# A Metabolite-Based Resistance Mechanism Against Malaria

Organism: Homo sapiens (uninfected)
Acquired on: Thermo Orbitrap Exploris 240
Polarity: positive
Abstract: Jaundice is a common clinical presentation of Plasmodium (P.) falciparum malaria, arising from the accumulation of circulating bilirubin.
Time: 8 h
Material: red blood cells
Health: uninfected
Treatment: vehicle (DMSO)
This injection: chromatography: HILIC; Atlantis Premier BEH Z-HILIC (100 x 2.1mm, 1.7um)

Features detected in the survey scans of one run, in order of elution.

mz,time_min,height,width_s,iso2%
616.1753,0.04,2.5e5,3,-
74.0969,0.04,7.9e4,4,-
393.3383,0.15,1.2e5,40,-
194.1172,0.17,2.1e5,26,-
628.1934,0.72,2.5e5,5,-
702.2120,0.72,1.3e5,5,-
703.2127,0.72,1.1e5,5,-
776.2306,0.72,8.3e4,4,-
707.4898,0.72,8.0e4,4,-
721.5052,0.72,8.0e4,4,-
425.2138,0.73,4.1e5,5,-
406.2792,0.73,3.7e5,5,-
554.1749,0.73,3.1e5,4,-
680.4788,0.73,3.1e5,5,-
663.4519,0.73,1.9e5,9,-
750.4055,0.73,1.0e5,5,40
378.2481,0.73,9.6e4,6,-
371.1003,0.73,9.2e4,5,-
329.1587,0.73,7.5e4,4,-
549.4148,0.73,5.9e4,4,-
378.3571,0.75,4.0e5,5,-
441.1877,0.75,2.2e5,5,-
361.2214,0.75,1.6e5,4,-
370.2582,0.75,1.2e5,5,-
600.4669,0.75,1.1e5,7,-
549.9171,0.75,7.4e4,4,-
659.4796,0.75,7.0e4,4,-
480.1563,0.75,6.0e4,4,-
571.4271,0.75,5.8e4,6,-
513.4182,0.75,5.5e4,3,-
394.3521,0.76,5.3e5,6,-
336.3103,0.76,4.7e5,5,-
438.3781,0.76,4.6e5,6,-
333.2994,0.76,3.8e5,6,-
325.2004,0.76,3.2e5,6,-
482.4041,0.76,2.8e5,6,-
380.3364,0.76,2.8e5,6,-
424.3626,0.76,2.7e5,8,-
468.3882,0.76,2.6e5,6,-
526.4301,0.76,1.8e5,6,-
556.4403,0.76,1.6e5,6,-
115.0675,0.76,1.6e5,4,-
319.2836,0.76,1.5e5,5,-
322.2948,0.76,1.5e5,4,-
474.2832,0.76,1.4e5,6,-
616.4617,0.76,1.2e5,6,-
422.3831,0.76,9.1e4,6,-
529.3254,0.76,8.1e4,6,-
222.1485,0.76,7.6e4,6,-
644.4930,0.76,6.3e4,7,-
484.2487,0.76,6.0e4,6,-
457.2375,0.78,5.3e5,6,-
119.0852,0.78,5.0e5,6,-
446.2529,0.78,5.0e5,5,-
441.2068,0.78,4.4e5,6,-
500.3784,0.78,4.2e5,6,-
499.2599,0.78,3.6e5,6,-
135.0778,0.78,3.4e5,6,-
502.2792,0.78,3.4e5,6,98
295.1171,0.78,3.1e5,6,-
135.0801,0.78,3.1e5,6,-
558.4199,0.78,3.0e5,5,-
479.1623,0.78,2.6e5,6,-
514.3151,0.78,2.5e5,6,-
359.1595,0.78,2.3e5,7,-
308.2790,0.78,2.0e5,5,-
476.2434,0.78,2.0e5,4,-
277.2004,0.78,1.9e5,6,-
301.1541,0.78,1.7e5,4,-
544.3621,0.78,1.4e5,6,-
171.1377,0.78,1.3e5,6,-
440.2109,0.78,1.3e5,6,-
882.4578,0.78,1.2e5,4,-
433.1986,0.78,1.2e5,6,-
498.2641,0.78,1.1e5,6,-
377.3254,0.78,1.1e5,6,-
525.2952,0.78,1.0e5,5,-
298.2736,0.78,1.0e5,7,-
352.3051,0.78,9.8e4,11,-
108.0594,0.78,9.7e4,5,-
593.4404,0.78,8.8e4,6,-
503.3106,0.78,8.8e4,5,-
614.4820,0.78,7.8e4,12,-
289.2732,0.78,6.5e4,4,-
115.3183,0.78,6.4e4,4,-
280.2629,0.78,6.1e4,7,-
306.2998,0.78,5.8e4,6,-
396.3311,0.78,5.7e4,4,-
658.5078,0.78,5.5e4,4,-
387.1795,0.79,5.1e5,5,-
254.1019,0.79,5.0e5,6,-
397.2003,0.79,4.5e5,5,-
178.0859,0.79,3.3e5,4,-
625.1776,0.79,3.2e5,7,47
458.2526,0.79,2.9e5,5,-
294.2269,0.79,2.8e5,6,-
210.1121,0.79,2.6e5,5,-
485.2442,0.79,2.1e5,6,-
115.0679,0.79,1.9e5,6,-
208.0964,0.79,1.8e5,4,-
854.4259,0.79,1.8e5,4,-
322.2581,0.79,1.4e5,5,-
600.4253,0.79,1.1e5,5,-
291.2525,0.79,9.7e4,6,-
540.4458,0.79,9.6e4,14,-
435.2117,0.79,8.0e4,6,-
225.1481,0.79,7.6e4,4,-
440.3573,0.79,7.4e4,6,-
504.2941,0.79,7.4e4,6,-
85.0758,0.79,5.8e4,7,-
645.4643,0.79,5.8e4,6,-
269.1281,0.81,4.8e5,6,-
331.1282,0.81,1.5e5,7,-
271.1073,0.81,1.4e5,4,-
198.1121,0.81,1.3e5,5,-
673.2861,0.81,1.1e5,4,-
338.2531,0.81,9.9e4,12,-
293.1954,0.81,9.6e4,6,-
299.1386,0.81,9.3e4,6,-
324.2374,0.81,9.1e4,5,-
460.3079,0.81,8.5e4,6,-
368.2635,0.81,8.1e4,10,-
274.1461,0.81,7.6e4,7,-
382.2791,0.81,6.6e4,11,-
311.1847,0.81,6.5e4,4,-
450.2019,0.81,5.8e4,7,-
384.2950,0.82,5.0e5,6,-
99.0995,0.82,4.9e5,9,-
392.2174,0.82,3.1e5,5,-
432.2218,0.82,2.9e5,7,-
82.0649,0.82,2.9e5,8,-
255.1124,0.82,2.3e5,8,-
480.2126,0.82,2.2e5,5,-
367.2683,0.82,1.7e5,5,-
657.2539,0.82,1.2e5,6,-
448.1856,0.82,1.1e5,4,-
369.1414,0.82,1.0e5,5,-
79.0415,0.82,6.6e4,6,-
184.0965,0.84,5.4e5,4,-
375.1544,0.84,5.3e5,9,-
272.1125,0.84,5.0e5,4,-
194.0808,0.84,3.8e5,6,-
326.2531,0.84,3.5e5,4,-
152.0703,0.84,2.9e5,4,-
214.1798,0.84,2.5e5,6,-
182.1536,0.84,2.1e5,4,-
249.1693,0.84,1.7e5,3,-
389.1701,0.84,1.1e5,11,-
641.2591,0.84,9.3e4,7,-
542.2489,0.84,9.2e4,7,-
256.2994,0.84,8.8e4,6,-
426.2689,0.84,8.1e4,4,-
436.1860,0.84,7.7e4,5,-
466.1966,0.84,7.6e4,8,-
240.1592,0.84,7.3e4,5,-
361.1752,0.84,7.2e4,9,-
357.1439,0.84,6.1e4,4,-
242.2838,0.84,6.0e4,5,-
244.1903,0.86,3.1e5,4,-
226.1798,0.86,2.4e5,5,-
200.1641,0.86,2.0e5,5,-
479.2042,0.86,1.8e5,7,-
226.1070,0.86,1.8e5,6,-
354.2841,0.86,1.1e5,4,-
624.1693,0.86,8.9e4,6,-
317.1490,0.86,8.8e4,6,-
478.1961,0.86,8.6e4,8,-
448.2318,0.86,6.5e4,5,-
556.2267,0.86,6.4e4,8,-
599.2483,0.86,6.3e4,6,-
274.1412,0.86,5.7e4,5,-
288.1801,0.86,5.6e4,6,-
377.1700,0.87,3.6e5,6,-
296.2426,0.87,2.8e5,4,-
540.2329,0.87,2.6e5,6,-
440.2385,0.87,1.4e5,4,-
316.1174,0.87,1.2e5,4,-
186.1485,0.87,1.2e5,4,-
285.1228,0.87,1.1e5,6,-
395.1805,0.87,1.1e5,6,-
422.2279,0.87,1.1e5,5,-
287.1385,0.87,8.8e4,6,-
248.2369,0.87,8.7e4,5,-
325.2479,0.87,7.5e4,6,-
230.1747,0.87,7.2e4,7,-
310.2219,0.87,6.9e4,11,-
242.1019,0.89,4.3e5,4,-
317.1126,0.89,4.3e5,4,-
409.1597,0.89,2.4e5,7,-
240.0862,0.89,2.1e5,8,-
454.3882,0.89,1.7e5,5,-
524.2014,0.89,1.5e5,6,-
407.1804,0.89,1.2e5,8,-
349.1387,0.89,1.2e5,8,-
440.3725,0.89,1.1e5,5,-
496.2070,0.89,1.1e5,6,-
814.5440,0.89,8.7e4,4,-
313.1177,0.89,8.2e4,6,-
558.2434,0.89,7.9e4,6,-
257.2219,0.89,7.0e4,7,-
